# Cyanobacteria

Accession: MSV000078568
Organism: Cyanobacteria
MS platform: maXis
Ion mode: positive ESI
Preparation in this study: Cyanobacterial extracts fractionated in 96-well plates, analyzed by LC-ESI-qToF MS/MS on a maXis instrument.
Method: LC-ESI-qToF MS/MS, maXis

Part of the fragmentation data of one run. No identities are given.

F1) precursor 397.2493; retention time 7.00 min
M/Z  norm. int.
113.0199  5859
113.0367  3715
147.1180  3857
149.8736  3643
151.1018  3788
156.0778  4214
185.0748  5502
197.0802  5786
207.1017  3715
237.0806  3715
239.1847  3573
283.0785  5145
287.1240  6645
297.2377  4145
311.2612  10000
321.2400  9432
327.7223  3930
338.8817  4145
362.1058  3788
377.3340  3715
379.2856  4858
395.2268  5502

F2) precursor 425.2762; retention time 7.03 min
M/Z  norm. int.
113.0205  1460
140.0685  1960
175.1443  1198
196.1725  1198
282.2204  1285
288.9232  3181
290.9272  1089
295.2447  1133
295.9257  1089
299.2220  1503
311.2561  10000
312.2625  3792
323.2137  1569
323.2617  1743
324.2271  1830
344.2254  1177
348.2152  1089
383.2141  1111
405.2973  1155
423.2653  1263
423.3761  1372
423.4312  1460

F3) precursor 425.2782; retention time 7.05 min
M/Z  norm. int.
113.0248  2212
129.0766  1523
140.0702  1953
183.1012  2586
220.9326  3449
225.1126  2241
226.1214  1580
282.2223  1867
288.9218  4943
298.0354  1580
311.2096  1667
311.2538  10000
312.2570  4253
313.1955  1867
323.2165  5057
337.2115  1551
337.2930  1523
343.2190  3102
351.2417  2327
371.8631  1667
423.4446  3045
425.2740  2355

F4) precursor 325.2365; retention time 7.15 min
M/Z  norm. int.
117.9414  4251
137.1037  4175
140.1410  4251
148.0878  4802
184.1736  4645
230.1110  4015
235.9296  4408
252.9088  3938
263.0623  4015
274.9318  5118
277.1508  3938
279.1227  4015
284.0762  3938
285.2835  7556
294.1549  4175
295.9362  4725
305.2503  10000
305.7478  4095
306.2562  4331
323.0151  3938
323.1995  5825
323.2600  10000

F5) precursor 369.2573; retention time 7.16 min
M/Z  norm. int.
115.9674  2937
212.1739  3254
214.9256  3176
275.1860  4047
276.9686  3096
281.1683  3096
286.8946  3652
291.0633  3492
311.2583  3254
317.1960  3017
319.2661  3254
323.1618  3096
324.3258  3890
329.6673  3969
334.2950  3730
338.1931  3492
338.7314  3730
342.2427  2937
359.8102  3017
367.2219  3096
367.2876  10000
369.2522  6828

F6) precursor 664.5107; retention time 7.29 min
M/Z  norm. int.
158.9651  632
251.1296  720
305.1876  720
311.2570  3040
326.2740  778
330.8427  602
333.0876  602
339.7431  661
364.3209  646
376.3189  10000
377.3253  3040
383.2064  661
449.2543  632
471.1544  602
535.9540  587
550.2223  822
557.2388  793
563.2883  925
594.3702  602
619.7584  646
661.3754  587
662.9171  587

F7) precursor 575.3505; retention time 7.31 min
M/Z  norm. int.
135.0546  6168
236.9058  2797
239.0936  3057
284.0862  2745
289.1848  2486
311.1944  2486
311.2674  2591
325.2224  2486
325.2727  10000
330.1877  3678
336.1571  2694
371.1841  2591
372.9117  3005
421.2603  2539
458.3069  2539
465.3478  2642
467.4930  2435
496.7905  3005
503.2176  2745
504.7905  2694
521.5731  2435
573.3314  3835

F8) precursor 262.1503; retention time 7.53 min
M/Z  norm. int.
66.9004  5878
133.0531  5503
135.0539  6002
140.0632  6377
153.9781  5127
171.0666  6501
180.9834  5751
197.0226  7001
197.9694  5503
201.1609  5503
209.0973  5751
221.1086  6126
226.1126  6625
229.1156  5503
229.9117  6126
232.9277  5751
235.1048  6625
241.8734  5251
247.1647  6254
249.9640  7380
260.1487  6625
260.2964  10000

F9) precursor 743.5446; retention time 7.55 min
M/Z  norm. int.
142.1603  358
164.1490  358
165.0249  411
193.1317  441
211.1933  457
238.2221  358
262.1795  578
263.1818  449
325.0108  388
336.3226  365
352.3270  472
362.2875  373
374.2335  449
374.3023  10000
375.3026  2222
376.3171  1765
392.3123  1088
393.3098  411
414.2831  365
429.2564  365
508.2761  373
588.2718  495

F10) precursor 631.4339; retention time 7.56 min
M/Z  norm. int.
124.0320  257
141.1017  267
187.9472  257
219.1483  232
222.1464  252
251.1772  282
261.1386  252
261.1836  267
262.1794  10000
263.1273  872
263.1816  1467
264.1882  363
265.1878  328
273.1230  237
274.2821  272
374.3021  474
392.3128  5073
392.4554  282
393.3173  1194
394.3195  363
525.4083  247
597.6169  257

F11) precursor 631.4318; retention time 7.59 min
M/Z  norm. int.
107.0857  441
147.1036  520
221.1772  529
234.1900  520
261.1129  432
262.1778  10000
263.1249  1098
263.1830  2000
264.1633  500
264.1873  490
290.2182  510
326.2753  588
329.8624  432
334.3130  578
363.2731  471
374.3146  843
391.2754  559
392.0672  451
392.3124  3430
393.3174  2050
394.3218  500
516.9919  432

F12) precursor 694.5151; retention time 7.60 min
M/Z  norm. int.
166.0878  1267
192.1399  1290
207.1617  1175
237.1663  1221
241.1184  1313
262.1772  4746
263.1747  1360
288.2480  1290
307.1346  1060
325.2726  4932
326.2748  1567
374.3061  2627
375.3065  1659
376.3291  1129
390.1933  1083
392.3108  10000
393.3163  3110
394.3263  1083
408.2965  1843
458.2133  1175
550.7642  1129
624.2512  1083

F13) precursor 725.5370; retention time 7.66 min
M/Z  norm. int.
163.1078  739
173.0629  739
199.9969  775
210.1379  757
258.1655  847
262.1769  739
287.1782  811
365.0400  865
374.3032  10000
375.3051  6685
376.3063  1045
381.1953  757
432.2893  739
460.9835  757
493.3413  901
502.0403  811
576.7763  865
650.7262  847
671.2519  865
722.4781  847
722.5231  739
723.4009  721

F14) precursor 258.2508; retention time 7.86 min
M/Z  norm. int.
77.9384  936
100.8674  786
120.9828  740
123.1202  845
128.1038  680
129.9578  680
186.9986  649
187.9853  695
188.9816  725
208.1731  695
215.1036  695
223.1055  771
234.9369  801
236.1741  710
238.0899  786
239.0491  771
249.1620  967
253.2253  680
254.9545  891
256.1544  815
256.2639  10000
256.2972  1374

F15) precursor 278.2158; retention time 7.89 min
M/Z  norm. int.
105.9149  7666
128.1286  6572
135.0581  6985
135.1229  7257
177.1664  5751
195.9148  10000
203.0455  6712
213.9288  7257
219.1702  5887
220.9346  6300
221.1211  6027
228.9289  8078
237.1143  5751
238.0562  6027
243.1071  6027
246.2362  5615
259.9016  6027
260.2097  5615
270.9364  7121
273.8866  7533
276.1114  6572
276.1548  6436

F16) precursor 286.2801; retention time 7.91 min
M/Z  norm. int.
72.9767  7775
115.0284  7961
117.0978  6663
131.1064  8334
153.0903  10000
168.9786  8148
189.0787  7589
197.0240  6849
220.9469  4627
223.2158  9627
243.1321  8148
284.2987  7961

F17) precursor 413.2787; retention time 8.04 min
M/Z  norm. int.
97.0696  1310
185.1281  894
213.1377  1143
214.9899  915
219.1660  957
231.1843  1082
243.0700  894
243.1507  894
269.1832  1185
279.8916  957
284.2475  977
304.0435  1143
363.3076  977
364.1504  957
369.3345  998
373.2466  957
374.8327  935
375.7427  935
376.3178  7299
377.3176  2120
379.2698  957
413.2831  10000

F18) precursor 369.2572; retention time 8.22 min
M/Z  norm. int.
66.0889  10000
137.1341  7817
147.1254  9090
159.1170  8364
163.1458  7091
199.1447  6728
211.8870  6913
243.0234  7091
251.2371  6544
261.2254  7817
269.2261  5637
276.8627  7454
301.2435  6365
321.0292  8364
354.2327  7454
367.2373  7638
367.3249  7454

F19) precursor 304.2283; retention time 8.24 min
M/Z  norm. int.
98.1078  7211
129.0744  7543
160.0310  6885
167.0048  6885
177.1663  8361
218.9154  8197
235.1139  7543
235.9173  7048
243.3088  8197
254.0813  8524
262.1848  8524
263.1214  8197
263.1817  9673
263.9055  8524
272.1794  7707
274.1698  7048
277.1905  9183
294.8038  7543
301.2364  10000
302.1448  7707
302.2210  7375
302.3464  7211

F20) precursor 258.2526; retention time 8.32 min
M/Z  norm. int.
115.0283  1732
118.0214  2381
131.0038  1732
133.0737  1775
142.9662  2079
143.1043  2338
149.1385  1689
151.1164  1905
156.8566  2034
161.1510  1689
180.9967  1732
188.9828  2034
197.0294  1645
201.1919  2771
214.9205  2122
216.1558  2381
218.9302  1905
227.1194  2381
227.1554  1732
243.0543  2034
256.2637  10000
256.3047  2555

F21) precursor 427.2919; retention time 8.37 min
M/Z  norm. int.
88.9550  1188
135.1182  1346
193.1012  1188
208.0192  1531
220.9404  2533
222.1106  1215
226.9541  4461
233.0673  1267
233.1585  1267
238.0407  1267
288.9245  6149
289.9152  1294
308.2623  1320
308.7867  1294
349.2613  1795
362.8786  1373
385.1689  1267
385.9936  1373
424.2930  1504
424.9329  1241
425.2875  10000
425.3215  2297

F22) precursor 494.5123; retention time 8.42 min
M/Z  norm. int.
201.0762  4455
218.9273  4752
219.1777  4553
220.9344  10000
226.9559  6530
239.0892  5049
243.0730  5245
270.3110  4553
281.9065  4553
288.9267  7723
356.9096  9406
362.9232  4651
370.0500  5147
378.1618  4651
380.1540  4553
402.0703  4651
411.8155  4354
417.4209  4948
449.2124  7130
452.7801  4651
453.1826  6138
492.4614  6830

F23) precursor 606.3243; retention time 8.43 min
M/Z  norm. int.
173.0915  4274
205.9060  5298
263.1273  4957
263.1689  4700
365.2716  3590
372.7429  3418
408.1157  5383
416.1043  4016
471.0981  3590
473.9539  3247
503.2402  3247
517.0103  3590
519.4073  3247
521.2689  3590
524.7650  4274
531.2408  5814
538.9539  4957
591.0995  3418
603.4148  10000
603.5679  3332
604.3213  3332
604.4012  6239

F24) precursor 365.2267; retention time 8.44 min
M/Z  norm. int.
110.0356  746
123.0418  690
149.0954  1326
158.9702  1008
193.0813  704
193.1188  1782
220.9435  801
222.1624  3135
226.9531  2086
234.1607  912
249.1402  718
251.1591  1340
263.1626  10000
264.1685  1934
277.1752  829
279.2346  981
299.1968  2749
316.2361  760
341.7422  718
347.2562  967
348.2670  1146
363.2455  1741

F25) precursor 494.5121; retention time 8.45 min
M/Z  norm. int.
119.0877  4675
153.1296  5000
220.9287  4023
224.9319  4347
226.9518  10000
241.1126  5435
243.2852  5650
256.0492  5000
260.0236  4893
267.1654  5000
270.3176  4240
280.2979  4240
288.9256  5545
299.1960  4565
311.2648  4893
364.8115  4023
370.1534  4347
371.2572  4893
396.2127  4240
436.1255  4240
471.7940  6415
475.3156  4130

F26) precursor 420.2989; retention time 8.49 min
M/Z  norm. int.
136.0745  832
149.0266  863
158.9652  863
164.1049  1151
178.1211  816
206.1529  1055
248.1967  832
249.2066  4127
250.2125  1327
264.1958  1232
276.1874  800
278.2094  2863
290.2096  10000
291.2170  2718
308.8359  784
311.1910  1136
318.2321  800
350.8928  1071
354.2851  816
371.9824  959
402.3355  2175
404.3458  784

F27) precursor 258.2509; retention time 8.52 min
M/Z  norm. int.
96.0915  4657
107.0919  5453
112.1200  5339
127.1436  5797
133.0966  5000
141.0898  6021
157.1034  7500
166.1339  4886
178.1612  4771
180.0739  4771
180.9886  5907
188.9843  6475
197.9133  4771
201.0479  5568
205.1810  5453
221.1918  6250
224.0996  4657
240.2112  5000
243.0449  4657
250.1464  4886
256.1891  4886
256.2651  10000

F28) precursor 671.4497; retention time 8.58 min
M/Z  norm. int.
184.8981  832
247.1401  801
253.0326  675
264.9644  675
306.1626  785
311.3039  942
325.2133  754
339.2865  3044
340.2880  879
355.2296  10000
356.2309  3062
357.2210  738
457.1411  895
476.0802  691
511.7517  675
600.8821  832
617.8732  706
623.2811  2057
624.2968  738
629.0658  754
669.3307  942
669.4329  691

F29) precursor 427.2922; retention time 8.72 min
M/Z  norm. int.
83.9401  2285
117.0890  2040
133.0966  2449
135.1251  1958
148.1508  2163
158.9664  4693
173.0940  1918
192.0571  1958
211.0474  2489
219.2100  2898
220.9353  3347
224.1265  2571
226.9510  10000
288.9221  8241
315.1591  1836
327.2645  1918
357.1418  1878
360.3124  1918
385.0556  2327
385.1884  2040
402.8448  1958
412.2678  1918

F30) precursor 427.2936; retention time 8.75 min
M/Z  norm. int.
133.0782  2409
150.1368  2460
159.0831  2563
168.1127  2359
200.2246  2666
220.9353  4616
226.9502  10000
247.8003  2718
288.9173  4359
294.9337  3692
311.2611  2409
331.1505  2872
331.2266  2615
350.8912  2409
371.7941  2409
395.2977  2409
398.3906  2872
409.3413  2563
416.2827  3025
417.2336  2512
425.2858  7641
425.3355  3537

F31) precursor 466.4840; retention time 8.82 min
M/Z  norm. int.
98.0251  3383
135.0559  3457
198.0172  3457
226.9547  5712
242.2890  3231
262.9141  5564
287.7114  4735
301.2092  4961
322.2815  10000
328.2741  3457
343.9612  3383
376.2408  3835
403.2410  4284
404.3450  3759
409.3636  3307
416.2387  4134
424.3101  3984
427.1192  3457
444.1540  3383
445.2854  3383
463.2984  4058
464.4302  5260

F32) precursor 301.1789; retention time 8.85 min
M/Z  norm. int.
112.0821  1511
135.1113  1678
142.1676  1343
146.1275  1544
169.0069  1410
181.1253  1477
231.0964  1477
232.1002  1275
235.1353  1275
239.2323  3257
240.2421  2518
242.2481  1577
257.2497  2618
258.2522  10000
259.2633  3390
268.7913  1511
276.2594  1477
286.2509  1612
288.1501  1712
295.1971  1443
299.1706  1309
299.3531  1275

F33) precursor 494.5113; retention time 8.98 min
M/Z  norm. int.
158.9639  2120
184.0571  2028
188.1082  2857
214.2521  2028
226.9527  10000
243.2810  2259
262.9461  2489
270.3274  2075
271.3264  2213
288.9239  9126
289.9336  3042
363.1140  2397
365.1422  2213
373.2426  2213
378.7194  2075
424.8921  3319
425.0891  2120
431.1721  2259
464.1681  2351
470.8044  2259
475.9493  2674
492.1566  2489

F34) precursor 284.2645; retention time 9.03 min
M/Z  norm. int.
67.0567  5732
71.0912  5392
102.0905  10000
135.0556  5280
137.0966  5845
142.9113  5504
163.0999  4720
171.8939  6181
216.0503  4944
234.2142  5732
240.0841  4944
242.2541  5504
245.1969  4720
247.2490  5056
247.8534  5392
251.8618  4944
256.1699  5845
257.9859  6741
262.0461  5168
268.3007  8206
282.1635  5392
282.2816  9215

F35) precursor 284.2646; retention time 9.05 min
M/Z  norm. int.
101.8834  5443
102.0885  6200
109.1034  5946
111.0854  5189
113.9632  6707
115.0559  6961
135.1250  5696
137.0569  7721
184.8732  5821
187.1210  8350
202.8722  7086
205.1866  6454
230.7361  7214
241.1431  8229
243.2278  5568
246.1453  5568
256.9861  5443
268.3006  6707
268.9110  5696
275.3144  8350
278.0825  5568
282.2818  10000

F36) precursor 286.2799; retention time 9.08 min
M/Z  norm. int.
84.1025  657
127.1526  457
129.0857  448
142.9948  486
163.1508  476
179.1111  400
198.9957  495
217.1198  409
218.2357  543
220.9359  867
222.8946  438
239.8839  448
240.1985  457
240.8097  571
243.1412  438
244.8887  457
251.1960  419
257.1588  467
258.9366  409
260.7108  543
279.3456  448
284.2964  10000

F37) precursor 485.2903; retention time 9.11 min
M/Z  norm. int.
177.1663  6028
197.0768  6028
208.0766  5617
219.9178  6028
226.9603  6028
231.0992  6577
236.1083  9319
250.1243  8221
252.1747  6304
255.2088  5893
264.1480  6712
267.1522  6439
289.1882  6028
318.1843  5755
352.1797  10000
391.7202  5893
404.3591  7264
407.3236  5755
427.3200  6988
428.2999  7399
437.2648  5755
482.5303  6577

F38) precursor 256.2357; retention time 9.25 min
M/Z  norm. int.
74.1015  6870
86.0708  5422
91.8850  6987
95.0369  5906
101.0425  6630
106.9726  5422
118.9727  5662
123.0894  10000
123.1181  7110
135.1253  6870
140.1104  6870
145.1619  6026
146.0674  6143
198.9201  6506
208.1285  5662
214.8965  5422
218.2388  6026
219.1395  5542
235.1965  6266
236.8846  6026
239.1469  6143
250.1215  5542

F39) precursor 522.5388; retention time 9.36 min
M/Z  norm. int.
140.0985  5059
168.1901  4941
194.9672  5294
252.8864  6003
271.3218  8591
273.0634  5415
274.0379  4941
275.0439  5650
287.2991  4354
297.2387  5533
312.3225  4824
320.8684  5176
387.2303  4237
417.2498  4824
437.1775  4354
489.8142  6590
499.3225  5885
519.3580  3647
520.2984  4471
520.5751  10000

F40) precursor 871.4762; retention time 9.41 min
M/Z  norm. int.
226.9551  2476
273.1819  1543
381.2956  1576
415.4911  1446
426.4729  1511
434.2607  1576
467.3423  1511
533.2557  4083
534.2484  1608
534.2895  2411
561.2559  1608
592.2550  7107
593.2773  10000
594.2751  5304
702.9401  1479
728.6448  1994
760.7563  1608
803.2509  1736
804.7053  2057
815.8066  1994
868.5878  1896
869.7773  1479

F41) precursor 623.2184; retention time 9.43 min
M/Z  norm. int.
226.9545  1884
422.2484  1432
454.1026  1733
459.2095  2488
486.2073  1986
519.2783  2035
535.2713  1784
536.2435  1784
536.2831  1507
545.2532  9471
546.2623  2261
547.2779  1608
548.7996  1859
553.8566  1382
562.2615  2311
564.2637  4096
573.2524  3794
573.3056  1633
574.2482  2612
605.2780  10000
606.2812  7917
607.2885  2388

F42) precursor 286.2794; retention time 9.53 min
M/Z  norm. int.
105.1072  1569
142.9994  1838
147.0480  2689
162.0010  1569
172.8530  1748
179.1589  1614
190.0047  1838
199.2343  2197
217.0873  2285
220.1806  1748
220.9364  2242
233.8945  1883
243.1503  3047
246.1610  1793
247.0737  1927
261.8947  1927
267.1554  2331
269.0196  2018
281.2381  1614
283.9049  1614
284.2954  10000
284.3325  5201

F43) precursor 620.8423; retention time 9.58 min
M/Z  norm. int.
107.0507  4703
220.9582  4531
263.1268  5129
369.0549  4531
372.1550  4531
378.2661  4871
424.9083  3762
482.8306  4703
488.9044  3762
489.0701  3933
519.3707  3933
535.3367  3762
575.8578  4531
580.3710  4445
609.9200  4019
617.3126  4617
617.4257  10000
617.4835  5301
617.9433  4871
618.3767  4273
618.4299  6324
619.3314  4102

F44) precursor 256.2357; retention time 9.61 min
M/Z  norm. int.
61.9469  6613
76.9714  5998
95.1242  6307
101.0815  7997
111.0813  6766
123.0805  6150
139.9875  6613
163.1458  8302
187.1893  6150
187.9854  7076
198.1178  6460
199.9403  6307
201.9154  6766
213.9229  10000
219.1777  6923
231.0617  6613
237.2254  7228
238.1944  5998
238.2606  6150
239.2370  6923
241.1620  6150
246.1487  8455

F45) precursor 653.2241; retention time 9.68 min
M/Z  norm. int.
158.9671  3144
226.9533  4739
249.1838  4043
362.9252  2735
421.2355  2205
430.9257  2369
447.9024  6045
465.2251  4247
475.2065  2245
501.2399  3102
503.2371  2409
521.3008  2899
549.2841  3266
566.2865  8981
575.2656  2327
604.4527  2165
620.3876  2369
621.3845  2165
635.2828  10000
649.4559  2981
651.0244  2573
651.4823  3102

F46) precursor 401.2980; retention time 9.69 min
M/Z  norm. int.
105.0706  3643
133.1017  5039
137.1292  4342
141.1039  3877
145.1028  4342
158.1655  4342
189.1263  4264
193.1952  5658
197.1401  4805
201.1279  5658
201.1776  4186
217.0550  4417
229.1709  4961
247.2423  3955
252.2221  3721
276.2401  4264
302.7997  3955
352.2682  4417
383.3338  4186
384.3344  5270
399.2132  3721
399.3036  10000

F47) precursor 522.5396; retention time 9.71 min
M/Z  norm. int.
184.8842  10000
185.8978  4744
212.0897  4873
226.9483  4488
256.0107  4744
261.1479  5901
270.3145  4488
293.1485  6540
320.8593  4102
320.8862  5129
375.3218  5769
388.8554  5256
395.3530  5256
411.8757  4873
418.4134  4744
424.3298  4617
437.8186  5000
440.1541  5000
478.7321  6413
494.3931  5642
520.3536  7824
520.5650  5512

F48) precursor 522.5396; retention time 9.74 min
M/Z  norm. int.
184.8853  5000
270.3201  6250
304.8646  5000
306.2842  5557
312.3158  6114
320.8643  6946
324.8711  7087
396.8391  7087
439.9542  6391
443.2712  10000
453.3523  6804
519.2079  6668
520.3333  5837
520.6014  4307

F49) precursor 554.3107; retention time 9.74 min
M/Z  norm. int.
221.9537  5995
226.9516  5995
252.8709  5714
261.1290  6568
282.3078  5427
300.1942  5282
416.8600  5427
417.2462  7141
444.8484  7141
449.2759  6854
466.7750  6568
486.8633  5141
489.1718  5995
513.3781  6282
529.8708  5568
543.3743  8568
547.4949  6282
551.3509  10000
551.7367  6141
551.8817  6282
552.3956  8854
552.6441  7282

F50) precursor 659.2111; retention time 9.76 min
M/Z  norm. int.
320.8616  3749
444.2229  5486
521.1963  5000
524.8297  4581
532.8731  3818
537.2276  4025
539.1843  3539
540.9335  3470
541.2180  4025
543.2183  3470
556.5440  3680
569.2379  4304
583.2831  6387
584.2701  3470
599.2589  7564
600.2682  7984
601.2742  10000
615.2856  4373
619.2947  6177
627.2478  6663
628.2521  4304
641.2708  7774

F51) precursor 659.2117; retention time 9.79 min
M/Z  norm. int.
360.8528  2948
460.2563  3063
483.2198  3178
493.2254  4912
499.5894  3063
500.2146  3351
522.2233  3236
524.8385  4046
537.2226  4102
539.2166  4161
540.2124  3063
541.2179  3006
583.2770  3814
585.2462  3469
587.2794  4220
599.2590  9305
600.2622  10000
601.5690  3063
602.2865  4393
627.2512  5142
628.2553  4912
641.2720  8205

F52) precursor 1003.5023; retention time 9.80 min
M/Z  norm. int.
216.9290  762
226.9473  1827
320.8577  745
456.8401  728
468.7892  745
546.1444  795
568.2358  762
569.7457  745
572.2999  863
586.2166  778
637.2451  863
659.2827  10000
660.1678  778
660.2854  6665
661.2961  1472
702.4440  880
793.3864  846
804.0239  863
866.6922  745
932.6843  812
934.7523  897
999.6515  762

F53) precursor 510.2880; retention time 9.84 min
M/Z  norm. int.
117.0956  935
164.0777  974
220.9318  859
226.9512  1260
260.8911  801
298.2523  1088
304.2463  687
306.8838  782
309.9109  820
340.8083  954
373.2121  954
376.2600  764
391.1931  1030
454.7860  687
482.8180  764
490.5464  687
499.8604  801
501.9375  1375
507.3894  859
508.3303  782
508.3733  1050
508.5771  10000

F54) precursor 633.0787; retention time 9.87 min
M/Z  norm. int.
135.0489  1082
158.9663  2053
224.9559  1148
226.9516  2605
278.8835  1104
286.3084  1368
430.9073  3267
473.2417  2517
475.2289  1082
486.2208  1699
498.9059  1192
541.2206  1611
545.2479  1324
559.2671  10000
559.3652  1788
560.2716  2384
563.0574  1038
566.8754  971
573.2676  1281
587.2650  2671
599.8865  971
619.2835  2450

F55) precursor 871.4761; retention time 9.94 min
M/Z  norm. int.
158.9634  1394
213.9461  819
226.9524  3850
242.9301  889
329.2465  1097
367.3248  1011
441.2965  1167
499.9189  924
505.2513  1063
533.2526  4356
534.2623  1777
566.6238  837
592.2678  2945
593.2721  10000
594.2786  3832
595.2859  1412
601.1934  1063
737.1828  924
737.9700  854
750.7700  924
793.7399  837
825.9294  871

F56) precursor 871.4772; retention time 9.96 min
M/Z  norm. int.
226.9518  3358
281.9262  1422
321.1857  1306
329.2406  1095
388.8573  1049
430.9236  1609
465.2300  1702
482.3230  1236
516.2269  1119
533.2542  5035
534.2583  2962
592.2615  5198
593.2705  10000
594.2765  5108
595.2784  2681
723.6133  1189
734.4103  1166
770.8527  1306
785.2828  1213
795.6864  1119
824.7565  1282
869.5078  1306

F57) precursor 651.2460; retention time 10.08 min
M/Z  norm. int.
162.9476  1259
362.9283  2246
422.2500  1876
485.2328  1580
504.2537  1259
530.2421  1283
548.2917  1259
549.2826  1457
550.2850  1481
559.2717  10000
560.2747  3381
561.2852  1876
561.8443  1481
577.2767  1555
579.2944  1926
580.3006  1555
587.2645  2790
588.2783  1926
623.3172  1383
633.3019  1678
634.3102  2000
647.4346  1358

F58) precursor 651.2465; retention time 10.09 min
M/Z  norm. int.
226.9564  2558
235.1309  2153
241.1074  1211
379.9058  1245
422.2326  1430
447.9029  1835
473.2365  1380
486.2225  1397
490.2347  1161
500.2132  1296
503.2411  1263
515.2429  1330
549.2899  1902
559.2708  10000
560.2756  7034
561.2707  1767
587.2616  2928
588.2671  1733
620.4232  1279
623.2843  1245
633.3071  6529
634.3109  3669

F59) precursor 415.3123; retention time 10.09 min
M/Z  norm. int.
119.0899  5126
146.1083  6373
147.1230  7626
149.1362  6253
160.1167  5249
165.1861  6751
175.1173  7374
183.1186  6127
202.1644  5875
204.1845  5126
217.1725  6127
225.1649  6373
234.7327  5126
243.2096  5249
285.2652  5375
315.3024  5624
355.2953  5249
365.3211  5126
372.1860  5249
383.2184  5375
412.3177  10000
413.2928  7248

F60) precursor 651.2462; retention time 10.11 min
M/Z  norm. int.
226.9509  1408
459.2165  795
473.2332  1530
474.2351  803
503.2504  780
513.2238  765
515.2466  856
531.2418  788
549.2811  1379
550.2820  924
559.2717  10000
560.2717  4710
561.2823  1893
562.2856  742
578.2866  1204
580.2943  947
587.2628  4015
588.2692  1712
605.2785  864
633.3069  8992
634.3113  3658
649.4697  1302

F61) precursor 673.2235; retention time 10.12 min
M/Z  norm. int.
184.8898  3880
226.9485  5000
243.2189  3284
244.8420  3582
273.0506  3656
273.8603  3730
332.1803  3284
398.9036  3358
419.3182  3656
431.9124  3880
468.8974  3656
470.2432  3432
498.8872  3060
511.2469  3432
540.9613  3432
583.2717  4402
599.2625  9847
600.2653  10000
627.2578  10000
628.2573  7164
639.5575  3582
654.6158  3508

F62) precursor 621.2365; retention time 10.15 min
M/Z  norm. int.
100.1132  1159
146.1212  1748
147.1189  1565
182.8949  956
262.1526  1097
320.8614  976
415.8889  1036
420.8792  1077
459.2134  1503
460.2239  1707
461.2341  1606
491.2411  935
493.2565  1077
522.6056  935
533.2556  1463
560.1983  1159
561.2854  10000
562.2874  4208
563.2968  1138
593.2816  2743
594.2753  1097
619.4288  1118

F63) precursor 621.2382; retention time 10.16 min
M/Z  norm. int.
158.9663  820
445.2469  724
446.2034  810
448.2163  810
460.2273  1449
461.2306  1259
462.2424  772
473.2397  896
474.2438  658
488.2571  1230
519.2422  743
520.2439  648
533.2548  1153
534.2600  953
551.5024  648
561.2877  10000
562.2891  3270
563.2927  1383
592.2696  915
593.2773  1906
594.2792  858
619.4327  1163
